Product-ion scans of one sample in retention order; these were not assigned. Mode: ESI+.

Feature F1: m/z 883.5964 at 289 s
BEGIN PEAKS
• 133.081 : 1
• 879.648 : 1
• 880.643 : 1
• 883.596 : 100
END PEAKS

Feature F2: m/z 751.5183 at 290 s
BEGIN PEAKS
• 751.518 : 100
END PEAKS

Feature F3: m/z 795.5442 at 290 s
BEGIN PEAKS
• 791.594 : 1
• 795.543 : 100
END PEAKS

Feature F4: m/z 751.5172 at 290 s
BEGIN PEAKS
• 751.518 : 100
END PEAKS

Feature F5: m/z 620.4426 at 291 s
BEGIN PEAKS
• 477.989 : 2
• 540.008 : 4
• 558.017 : 2
• 620.443 : 100
END PEAKS

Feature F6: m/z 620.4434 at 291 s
BEGIN PEAKS
• 540.008 : 3
• 620.443 : 100
END PEAKS

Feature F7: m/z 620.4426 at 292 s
BEGIN PEAKS
• 540.006 : 3
• 620.443 : 100
END PEAKS

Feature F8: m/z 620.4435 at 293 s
BEGIN PEAKS
• 540.007 : 3
• 558.014 : 2
• 620.443 : 100
END PEAKS

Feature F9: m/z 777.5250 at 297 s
BEGIN PEAKS
• 133.083 : 3
• 299.258 : 2
• 355.282 : 74
• 356.286 : 14
• 357.287 : 3
• 389.169 : 4
• 445.233 : 100
• 446.235 : 31
• 447.241 : 2
• 592.358 : 3
• 774.466 : 2
• 775.460 : 3
END PEAKS

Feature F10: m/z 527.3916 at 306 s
BEGIN PEAKS
• 89.056 : 2
• 121.029 : 1
• 133.083 : 1
• 137.130 : 1
• 153.087 : 1
• 194.127 : 1
• 233.114 : 1
• 234.159 : 1
• 236.009 : 1
• 255.074 : 1
• 275.161 : 1
• 327.209 : 2
• 387.249 : 4
• 411.243 : 1
• 509.318 : 1
• 509.405 : 4
• 524.504 : 1
• 524.837 : 2
• 525.303 : 2
• 525.365 : 4
• 525.425 : 2
• 527.393 : 100
END PEAKS

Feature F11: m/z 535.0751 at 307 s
BEGIN PEAKS
• 133.077 : 7
• 175.047 : 9
• 175.126 : 6
• 193.111 : 5
• 203.118 : 7
• 217.096 : 5
• 217.136 : 12
• 219.108 : 16
• 220.116 : 10
• 245.127 : 34
• 260.151 : 100
• 261.156 : 15
• 491.063 : 6
• 492.043 : 28
• 493.067 : 8
• 494.040 : 28
• 531.386 : 13
• 532.388 : 77
• 533.069 : 7
• 533.346 : 17
• 533.390 : 20
• 535.073 : 14
END PEAKS

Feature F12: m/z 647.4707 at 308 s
BEGIN PEAKS
• 107.008 : 2
• 133.098 : 2
• 141.136 : 3
• 148.115 : 2
• 150.129 : 2
• 163.163 : 2
• 173.098 : 2
• 203.037 : 2
• 222.148 : 2
• 233.175 : 2
• 254.957 : 3
• 337.104 : 63
• 338.103 : 9
• 351.311 : 3
• 355.291 : 2
• 481.244 : 2
• 543.289 : 2
• 644.430 : 5
• 645.030 : 2
• 645.403 : 7
• 645.481 : 3
• 647.471 : 100
END PEAKS

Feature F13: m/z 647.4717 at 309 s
BEGIN PEAKS
• 121.105 : 3
• 149.057 : 3
• 177.115 : 2
• 187.146 : 2
• 234.288 : 2
• 333.211 : 2
• 337.105 : 51
• 338.109 : 4
• 339.103 : 2
• 365.138 : 2
• 395.366 : 2
• 436.235 : 2
• 501.255 : 3
• 524.788 : 2
• 529.340 : 2
• 571.006 : 2
• 641.448 : 2
• 644.424 : 2
• 645.176 : 2
• 645.422 : 7
• 645.903 : 2
• 647.469 : 100
END PEAKS

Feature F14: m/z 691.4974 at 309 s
BEGIN PEAKS
• 142.083 : 3
• 144.075 : 2
• 211.133 : 2
• 227.140 : 2
• 243.119 : 2
• 281.965 : 1
• 337.099 : 5
• 365.139 : 3
• 389.243 : 2
• 421.236 : 2
• 451.272 : 2
• 510.404 : 3
• 532.398 : 2
• 687.443 : 2
• 688.452 : 3
• 688.493 : 3
• 689.367 : 2
• 689.424 : 6
• 689.480 : 8
• 689.795 : 2
• 689.929 : 3
• 691.498 : 100
END PEAKS

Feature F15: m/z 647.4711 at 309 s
BEGIN PEAKS
• 89.051 : 1
• 109.098 : 1
• 138.134 : 1
• 171.115 : 1
• 195.085 : 1
• 233.116 : 1
• 236.946 : 2
• 239.128 : 1
• 254.958 : 2
• 317.168 : 1
• 333.204 : 2
• 337.105 : 33
• 338.106 : 3
• 401.220 : 2
• 439.357 : 2
• 583.886 : 1
• 593.386 : 1
• 644.377 : 3
• 644.439 : 3
• 645.451 : 8
• 645.586 : 2
• 647.469 : 100
END PEAKS

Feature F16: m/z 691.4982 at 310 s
BEGIN PEAKS
• 176.124 : 2
• 229.142 : 2
• 281.251 : 3
• 323.143 : 2
• 337.103 : 3
• 365.139 : 5
• 366.136 : 3
• 375.246 : 2
• 377.306 : 2
• 511.411 : 2
• 528.424 : 2
• 551.276 : 2
• 567.346 : 2
• 599.329 : 2
• 676.509 : 2
• 687.479 : 2
• 688.424 : 5
• 688.461 : 8
• 688.951 : 2
• 689.428 : 9
• 689.492 : 6
• 691.496 : 100
END PEAKS

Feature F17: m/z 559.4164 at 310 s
BEGIN PEAKS
• 109.020 : 1
• 154.049 : 1
• 177.085 : 2
• 192.091 : 2
• 195.134 : 2
• 207.100 : 2
• 261.116 : 2
• 261.149 : 1
• 263.119 : 1
• 289.225 : 2
• 297.248 : 2
• 327.156 : 2
• 464.272 : 2
• 487.303 : 1
• 489.276 : 2
• 497.138 : 2
• 538.423 : 2
• 550.336 : 2
• 556.379 : 4
• 556.836 : 1
• 557.360 : 6
• 559.419 : 100
END PEAKS

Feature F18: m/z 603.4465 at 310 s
BEGIN PEAKS
• 110.103 : 1
• 208.010 : 2
• 245.155 : 2
• 253.216 : 2
• 261.227 : 2
• 279.116 : 1
• 296.248 : 1
• 313.230 : 1
• 337.105 : 1
• 365.133 : 5
• 366.138 : 1
• 399.253 : 1
• 455.200 : 2
• 463.322 : 1
• 464.066 : 1
• 527.296 : 1
• 600.350 : 2
• 600.390 : 1
• 600.429 : 2
• 601.369 : 5
• 601.407 : 7
• 603.443 : 100
END PEAKS

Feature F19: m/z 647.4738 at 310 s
BEGIN PEAKS
• 97.061 : 1
• 133.084 : 1
• 178.089 : 2
• 206.071 : 1
• 221.114 : 3
• 222.117 : 1
• 243.119 : 2
• 277.177 : 1
• 295.225 : 2
• 313.063 : 1
• 337.105 : 32
• 338.110 : 6
• 431.270 : 1
• 441.333 : 2
• 530.352 : 2
• 559.333 : 1
• 628.423 : 2
• 644.440 : 6
• 644.513 : 2
• 645.356 : 4
• 645.432 : 7
• 647.471 : 100
END PEAKS

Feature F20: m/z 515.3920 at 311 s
BEGIN PEAKS
• 123.076 : 3
• 163.070 : 1
• 235.159 : 1
• 264.136 : 1
• 281.120 : 1
• 281.180 : 1
• 348.160 : 2
• 367.165 : 2
• 375.237 : 1
• 397.269 : 5
• 397.308 : 2
• 398.261 : 2
• 399.288 : 2
• 400.300 : 1
• 435.312 : 2
• 472.185 : 2
• 511.370 : 2
• 512.335 : 2
• 512.356 : 3
• 513.255 : 1
• 513.352 : 28
• 515.390 : 100
END PEAKS

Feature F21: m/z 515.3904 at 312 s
BEGIN PEAKS
• 99.038 : 1
• 139.105 : 1
• 189.127 : 2
• 198.190 : 1
• 220.079 : 1
• 251.125 : 1
• 289.183 : 2
• 325.289 : 2
• 347.212 : 1
• 351.282 : 1
• 372.208 : 1
• 397.275 : 4
• 455.325 : 3
• 457.315 : 1
• 495.354 : 2
• 495.595 : 2
• 498.242 : 1
• 499.386 : 1
• 512.354 : 3
• 513.292 : 4
• 513.355 : 20
• 515.390 : 100
END PEAKS

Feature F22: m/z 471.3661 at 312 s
BEGIN PEAKS
• 109.097 : 1
• 121.094 : 2
• 123.119 : 2
• 129.044 : 1
• 151.005 : 1
• 186.141 : 1
• 203.210 : 2
• 237.174 : 2
• 240.182 : 1
• 285.247 : 2
• 315.146 : 2
• 331.192 : 1
• 391.370 : 2
• 419.299 : 1
• 422.319 : 1
• 436.368 : 1
• 468.264 : 2
• 468.338 : 1
• 468.833 : 1
• 469.278 : 3
• 469.330 : 8
• 471.364 : 100
END PEAKS

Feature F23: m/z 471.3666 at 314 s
BEGIN PEAKS
• 127.061 : 2
• 136.108 : 2
• 157.011 : 2
• 157.083 : 2
• 181.089 : 2
• 195.111 : 2
• 203.016 : 3
• 210.103 : 2
• 227.129 : 2
• 233.076 : 2
• 245.223 : 2
• 299.283 : 2
• 343.154 : 2
• 371.264 : 2
• 437.340 : 12
• 438.359 : 2
• 448.846 : 2
• 452.316 : 3
• 453.343 : 2
• 455.355 : 9
• 469.340 : 5
• 471.363 : 100
END PEAKS

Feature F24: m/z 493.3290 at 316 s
BEGIN PEAKS
• 105.031 : 8
• 123.106 : 14
• 126.093 : 8
• 133.083 : 7
• 173.155 : 8
• 195.124 : 8
• 203.166 : 8
• 217.118 : 7
• 221.189 : 8
• 231.212 : 7
• 325.130 : 7
• 365.222 : 8
• 385.160 : 15
• 411.051 : 8
• 441.206 : 10
• 449.306 : 20
• 450.286 : 8
• 458.329 : 8
• 474.365 : 7
• 491.236 : 8
• 491.334 : 39
• 493.328 : 100
END PEAKS

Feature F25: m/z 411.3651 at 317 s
BEGIN PEAKS
• 84.035 : 18
• 117.061 : 13
• 125.126 : 28
• 133.088 : 17
• 149.126 : 15
• 154.984 : 14
• 225.166 : 20
• 253.200 : 24
• 265.248 : 18
• 279.140 : 15
• 293.138 : 19
• 337.303 : 20
• 369.293 : 14
• 370.040 : 16
• 386.072 : 18
• 391.345 : 15
• 393.225 : 14
• 393.353 : 16
• 409.256 : 15
• 409.292 : 26
• 409.344 : 25
• 411.366 : 100
END PEAKS

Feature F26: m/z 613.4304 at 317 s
BEGIN PEAKS
• 85.096 : 5
• 131.066 : 4
• 133.087 : 4
• 177.114 : 6
• 283.260 : 4
• 313.280 : 4
• 337.109 : 4
• 378.148 : 4
• 425.349 : 4
• 431.094 : 5
• 484.343 : 4
• 529.066 : 4
• 559.407 : 4
• 576.848 : 4
• 593.428 : 7
• 610.408 : 5
• 610.500 : 5
• 611.316 : 5
• 611.349 : 7
• 611.409 : 19
• 611.490 : 4
• 613.429 : 100
END PEAKS

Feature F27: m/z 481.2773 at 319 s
BEGIN PEAKS
• 89.054 : 6
• 133.079 : 6
• 133.101 : 3
• 167.066 : 6
• 217.115 : 4
• 221.116 : 9
• 223.137 : 4
• 283.176 : 4
• 301.288 : 4
• 337.232 : 4
• 343.306 : 5
• 383.334 : 4
• 425.341 : 14
• 443.350 : 42
• 444.358 : 11
• 461.371 : 12
• 462.378 : 4
• 466.390 : 5
• 479.251 : 8
• 479.326 : 7
• 479.360 : 6
• 481.279 : 100
END PEAKS

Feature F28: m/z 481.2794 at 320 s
BEGIN PEAKS
• 95.046 : 9
• 97.061 : 9
• 107.083 : 11
• 119.080 : 8
• 121.068 : 10
• 152.123 : 9
• 167.072 : 9
• 173.130 : 8
• 207.095 : 42
• 208.099 : 10
• 221.118 : 21
• 285.269 : 9
• 337.235 : 22
• 419.379 : 12
• 443.354 : 42
• 443.405 : 9
• 445.359 : 12
• 461.355 : 21
• 466.383 : 9
• 479.263 : 79
• 479.343 : 32
• 481.279 : 100
END PEAKS

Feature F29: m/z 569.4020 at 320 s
BEGIN PEAKS
• 95.047 : 4
• 133.085 : 5
• 139.103 : 4
• 174.978 : 6
• 182.083 : 4
• 186.124 : 4
• 187.150 : 4
• 243.158 : 5
• 249.120 : 5
• 272.184 : 4
• 276.233 : 4
• 283.118 : 4
• 301.168 : 4
• 314.203 : 5
• 333.196 : 4
• 335.138 : 4
• 566.344 : 6
• 566.387 : 7
• 567.345 : 11
• 567.379 : 11
• 567.428 : 4
• 569.404 : 100
END PEAKS

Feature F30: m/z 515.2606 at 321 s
BEGIN PEAKS
• 84.082 : 7
• 95.045 : 11
• 99.054 : 9
• 121.097 : 8
• 131.083 : 8
• 134.065 : 10
• 138.050 : 7
• 162.136 : 7
• 185.112 : 7
• 187.138 : 11
• 190.104 : 7
• 239.164 : 8
• 246.133 : 9
• 249.147 : 8
• 329.297 : 8
• 354.167 : 7
• 374.245 : 7
• 397.269 : 20
• 455.318 : 13
• 512.345 : 21
• 513.345 : 100
• 515.262 : 66
END PEAKS

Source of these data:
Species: Homo sapiens
MS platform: maXis
This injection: material: skin; clinical group: healthy
Project: DrugMetabolism
Keywords: fecal, urine, skin, healthy subjects, drug metabolism
